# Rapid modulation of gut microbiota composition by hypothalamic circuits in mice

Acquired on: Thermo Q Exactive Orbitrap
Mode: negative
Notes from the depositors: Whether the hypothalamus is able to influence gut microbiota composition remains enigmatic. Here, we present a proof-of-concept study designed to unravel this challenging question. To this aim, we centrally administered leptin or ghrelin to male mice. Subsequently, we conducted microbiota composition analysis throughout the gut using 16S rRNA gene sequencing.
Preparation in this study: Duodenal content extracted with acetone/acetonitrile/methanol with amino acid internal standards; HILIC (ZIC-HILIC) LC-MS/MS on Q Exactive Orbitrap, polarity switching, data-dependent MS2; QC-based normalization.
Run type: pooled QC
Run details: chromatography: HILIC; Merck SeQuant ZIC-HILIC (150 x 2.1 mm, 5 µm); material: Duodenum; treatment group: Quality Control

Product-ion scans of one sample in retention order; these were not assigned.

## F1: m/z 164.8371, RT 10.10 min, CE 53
BEGIN PEAKS
51.618/0.07
63.435/0.08
79.337/0.09
91.992/0.18
125.371/0.09
164.837/1.00
END PEAKS

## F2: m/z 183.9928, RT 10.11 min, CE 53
BEGIN PEAKS
68.996/1.00
69.999/0.46
91.988/0.25
91.993/0.22
94.064/0.25
101.032/0.22
113.990/0.28
END PEAKS

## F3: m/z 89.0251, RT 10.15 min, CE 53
BEGIN PEAKS
56.972/0.02
71.014/0.03
89.025/1.00
END PEAKS

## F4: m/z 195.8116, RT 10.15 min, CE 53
BEGIN PEAKS
91.993/0.14
116.908/0.11
160.843/1.00
195.812/0.17
END PEAKS

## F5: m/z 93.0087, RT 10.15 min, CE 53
BEGIN PEAKS
63.941/0.34
65.014/1.00
65.924/0.38
93.010/0.67
END PEAKS

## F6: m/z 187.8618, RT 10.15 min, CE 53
BEGIN PEAKS
61.988/1.00
91.991/0.25
99.927/0.42
141.869/0.61
159.880/0.46
END PEAKS

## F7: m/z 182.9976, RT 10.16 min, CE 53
BEGIN PEAKS
68.996/1.00
80.966/0.02
101.026/0.02
112.987/0.24
END PEAKS

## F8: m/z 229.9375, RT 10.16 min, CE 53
BEGIN PEAKS
68.996/1.00
69.999/0.29
97.933/0.56
112.987/0.19
END PEAKS

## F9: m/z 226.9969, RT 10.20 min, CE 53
BEGIN PEAKS
50.068/0.61
50.168/0.56
51.411/0.62
58.889/0.51
59.724/0.66
112.989/1.00
121.386/0.65
140.726/0.67
149.758/0.75
END PEAKS

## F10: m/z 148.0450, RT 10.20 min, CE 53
BEGIN PEAKS
65.597/0.69
68.467/0.55
82.352/0.68
83.694/0.63
91.992/1.00
102.043/0.72
119.423/0.74
END PEAKS

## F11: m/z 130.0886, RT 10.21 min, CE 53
BEGIN PEAKS
61.988/0.27
66.000/0.18
67.062/0.21
88.041/0.34
91.991/1.00
100.068/0.23
120.153/0.25
130.089/0.68
END PEAKS

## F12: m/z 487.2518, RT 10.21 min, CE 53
BEGIN PEAKS
59.946/0.44
73.041/0.76
91.994/0.44
129.105/0.91
140.945/0.40
186.126/0.43
287.771/0.46
487.252/1.00
END PEAKS

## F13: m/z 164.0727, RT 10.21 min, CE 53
BEGIN PEAKS
53.507/0.49
58.344/0.53
62.112/0.54
78.733/0.57
91.993/1.00
108.351/0.67
122.843/0.54
135.520/0.56
136.802/0.52
147.047/0.67
END PEAKS

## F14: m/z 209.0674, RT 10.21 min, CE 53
BEGIN PEAKS
62.366/0.65
64.009/0.74
90.767/0.83
95.690/0.71
121.348/0.72
129.519/0.70
140.043/0.74
163.199/1.00
END PEAKS

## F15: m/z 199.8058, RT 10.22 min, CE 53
BEGIN PEAKS
52.569/0.56
54.922/0.46
55.544/0.47
60.757/0.56
68.734/0.57
91.992/1.00
END PEAKS

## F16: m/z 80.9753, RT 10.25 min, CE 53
BEGIN PEAKS
65.955/0.98
70.879/1.00
END PEAKS

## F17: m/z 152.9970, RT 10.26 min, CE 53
BEGIN PEAKS
78.959/1.00
80.105/0.02
91.992/0.03
152.998/0.17
END PEAKS

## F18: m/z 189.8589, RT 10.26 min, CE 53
BEGIN PEAKS
61.988/1.00
91.993/0.20
108.051/0.08
142.114/0.07
143.867/0.50
161.877/0.34
END PEAKS

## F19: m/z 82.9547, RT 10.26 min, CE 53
BEGIN PEAKS
54.057/0.02
66.959/0.14
82.955/1.00
END PEAKS

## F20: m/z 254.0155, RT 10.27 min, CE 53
BEGIN PEAKS
61.988/1.00
91.990/0.14
100.962/0.07
132.858/0.06
182.882/0.07
205.986/0.07
END PEAKS

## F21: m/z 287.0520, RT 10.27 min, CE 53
BEGIN PEAKS
55.988/0.17
91.989/0.31
111.022/1.00
191.186/0.19
214.129/0.20
END PEAKS

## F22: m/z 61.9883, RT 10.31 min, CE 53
BEGIN PEAKS
61.988/1.00
END PEAKS

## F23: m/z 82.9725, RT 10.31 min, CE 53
BEGIN PEAKS
66.959/1.00
END PEAKS

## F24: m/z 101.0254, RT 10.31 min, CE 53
BEGIN PEAKS
55.890/0.16
73.068/0.17
84.952/1.00
101.025/0.47
END PEAKS

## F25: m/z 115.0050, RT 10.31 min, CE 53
BEGIN PEAKS
51.416/0.45
51.671/0.41
52.338/0.41
53.425/0.45
55.464/0.40
56.918/0.52
71.014/1.00
91.993/0.78
101.398/0.46
102.352/0.45
END PEAKS

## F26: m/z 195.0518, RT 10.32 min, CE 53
BEGIN PEAKS
50.052/0.57
59.014/1.00
80.878/0.63
91.991/1.00
END PEAKS

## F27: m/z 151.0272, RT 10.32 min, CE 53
BEGIN PEAKS
91.989/0.57
91.994/0.77
108.022/1.00
151.028/0.79
END PEAKS

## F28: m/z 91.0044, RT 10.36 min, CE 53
BEGIN PEAKS
53.375/0.77
55.606/0.85
57.387/1.00
66.065/0.81
79.629/1.00
84.226/0.79
END PEAKS

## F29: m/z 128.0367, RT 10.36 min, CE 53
BEGIN PEAKS
65.366/0.03
82.258/0.04
86.723/0.04
91.991/0.04
128.037/1.00
END PEAKS

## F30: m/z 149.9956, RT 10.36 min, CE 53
BEGIN PEAKS
58.890/0.49
68.883/0.46
91.990/1.00
92.997/0.49
149.996/0.89
END PEAKS

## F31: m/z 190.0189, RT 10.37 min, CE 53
BEGIN PEAKS
61.988/1.00
112.042/0.59
120.150/0.54
143.866/0.50
161.877/0.60
END PEAKS

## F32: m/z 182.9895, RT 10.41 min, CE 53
BEGIN PEAKS
68.996/1.00
112.987/0.22
END PEAKS

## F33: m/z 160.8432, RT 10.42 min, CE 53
BEGIN PEAKS
56.930/0.09
63.980/0.11
71.014/0.12
91.991/0.14
160.844/1.00
END PEAKS

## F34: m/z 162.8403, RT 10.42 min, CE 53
BEGIN PEAKS
51.544/0.11
61.174/0.10
64.422/0.10
82.162/0.11
100.821/0.10
104.575/0.11
162.841/1.00
END PEAKS

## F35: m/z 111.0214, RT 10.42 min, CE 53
BEGIN PEAKS
50.196/0.13
69.220/0.14
79.702/0.17
91.992/0.28
102.834/0.16
111.022/1.00
END PEAKS

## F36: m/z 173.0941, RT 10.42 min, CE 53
BEGIN PEAKS
53.168/0.16
58.783/0.18
62.475/0.18
64.419/0.20
67.408/0.18
87.500/0.18
129.735/0.21
142.780/0.21
154.949/1.00
169.653/0.21
END PEAKS

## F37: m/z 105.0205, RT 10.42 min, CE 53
BEGIN PEAKS
59.014/1.00
63.065/0.28
66.992/0.35
72.994/0.56
91.990/0.53
105.021/0.79
END PEAKS

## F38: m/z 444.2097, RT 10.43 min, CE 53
BEGIN PEAKS
117.035/0.69
128.037/1.00
130.991/0.75
360.781/0.73
END PEAKS

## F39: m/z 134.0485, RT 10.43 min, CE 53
BEGIN PEAKS
52.919/0.30
72.017/0.52
107.038/0.42
116.008/0.96
134.049/1.00
END PEAKS

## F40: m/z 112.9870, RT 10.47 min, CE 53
BEGIN PEAKS
68.996/1.00
91.989/0.03
91.994/0.04
112.987/0.04
END PEAKS

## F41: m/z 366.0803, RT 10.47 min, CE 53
BEGIN PEAKS
58.030/0.17
72.086/0.20
74.025/0.49
91.992/0.41
99.058/0.30
128.037/0.45
143.048/0.59
200.015/0.20
316.022/0.26
366.081/1.00
END PEAKS

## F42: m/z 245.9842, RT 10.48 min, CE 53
BEGIN PEAKS
50.274/0.06
54.309/0.06
56.311/0.05
61.988/1.00
84.336/0.05
91.992/0.09
101.618/0.06
123.632/0.06
153.245/0.07
183.725/0.07
END PEAKS

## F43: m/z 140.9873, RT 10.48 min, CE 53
BEGIN PEAKS
50.013/0.61
80.966/0.74
91.993/1.00
109.967/0.78
113.940/0.86
138.095/0.84
END PEAKS

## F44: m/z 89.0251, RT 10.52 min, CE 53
BEGIN PEAKS
71.014/0.02
75.965/0.02
87.010/0.02
89.025/1.00
END PEAKS

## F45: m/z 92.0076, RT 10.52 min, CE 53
BEGIN PEAKS
53.953/0.63
70.239/0.75
81.802/1.00
END PEAKS

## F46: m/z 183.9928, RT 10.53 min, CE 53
BEGIN PEAKS
67.961/0.13
68.996/1.00
69.999/0.43
91.991/0.29
END PEAKS

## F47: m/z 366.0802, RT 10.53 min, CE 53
BEGIN PEAKS
81.901/0.71
91.989/0.90
91.994/1.00
143.007/0.76
273.726/0.85
END PEAKS

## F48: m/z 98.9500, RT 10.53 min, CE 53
BEGIN PEAKS
61.384/0.04
63.426/0.03
82.955/0.21
90.202/0.05
91.783/0.05
98.950/1.00
END PEAKS

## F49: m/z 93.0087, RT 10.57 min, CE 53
BEGIN PEAKS
63.021/0.69
90.993/0.67
93.010/1.00
END PEAKS

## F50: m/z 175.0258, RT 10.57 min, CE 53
BEGIN PEAKS
57.375/0.20
60.792/0.20
65.630/0.26
87.009/1.00
91.992/0.30
146.419/0.27
END PEAKS

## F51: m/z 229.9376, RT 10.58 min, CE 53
BEGIN PEAKS
68.996/1.00
70.000/0.15
91.993/0.31
97.932/0.36
112.987/0.23
116.158/0.13
133.960/0.14
226.249/0.16
END PEAKS

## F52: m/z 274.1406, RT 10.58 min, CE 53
BEGIN PEAKS
50.212/0.69
54.013/0.64
91.993/0.89
143.119/1.00
END PEAKS

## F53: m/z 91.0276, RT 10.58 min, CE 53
BEGIN PEAKS
53.621/0.82
55.722/0.86
57.679/0.90
58.416/0.99
70.645/1.00
END PEAKS

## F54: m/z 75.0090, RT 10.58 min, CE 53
BEGIN PEAKS
74.538/0.13
75.009/1.00
END PEAKS

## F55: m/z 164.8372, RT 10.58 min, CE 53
BEGIN PEAKS
55.335/0.26
78.634/0.35
86.708/0.44
91.990/0.45
105.063/0.27
107.397/0.31
140.737/0.31
164.837/1.00
END PEAKS

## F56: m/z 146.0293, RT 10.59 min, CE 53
BEGIN PEAKS
60.516/0.80
77.553/0.88
114.591/1.00
123.177/0.98
END PEAKS

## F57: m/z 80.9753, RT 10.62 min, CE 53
BEGIN PEAKS
55.605/0.87
58.986/0.86
59.195/0.91
62.178/1.00
67.192/0.94
END PEAKS

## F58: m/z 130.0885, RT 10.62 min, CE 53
BEGIN PEAKS
61.988/0.55
88.041/0.29
91.993/0.21
130.088/1.00
END PEAKS

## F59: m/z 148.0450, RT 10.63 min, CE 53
BEGIN PEAKS
57.494/0.77
89.931/0.96
99.366/1.00
END PEAKS

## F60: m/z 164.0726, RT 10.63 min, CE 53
BEGIN PEAKS
64.972/0.32
72.009/0.54
91.990/0.56
91.995/0.62
102.033/0.31
147.046/0.82
164.073/1.00
END PEAKS

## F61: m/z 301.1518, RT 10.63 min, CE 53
BEGIN PEAKS
74.025/0.66
91.993/0.67
273.694/0.55
285.088/0.64
301.152/1.00
END PEAKS

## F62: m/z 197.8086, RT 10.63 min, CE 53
BEGIN PEAKS
54.781/0.46
56.349/0.50
56.697/0.49
58.312/0.59
91.991/1.00
166.141/0.69
197.809/0.82
END PEAKS

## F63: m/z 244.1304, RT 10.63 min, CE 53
BEGIN PEAKS
57.647/0.39
62.174/0.46
73.398/0.44
87.709/0.49
91.991/1.00
97.330/0.54
101.580/0.47
213.722/0.55
222.480/0.55
END PEAKS
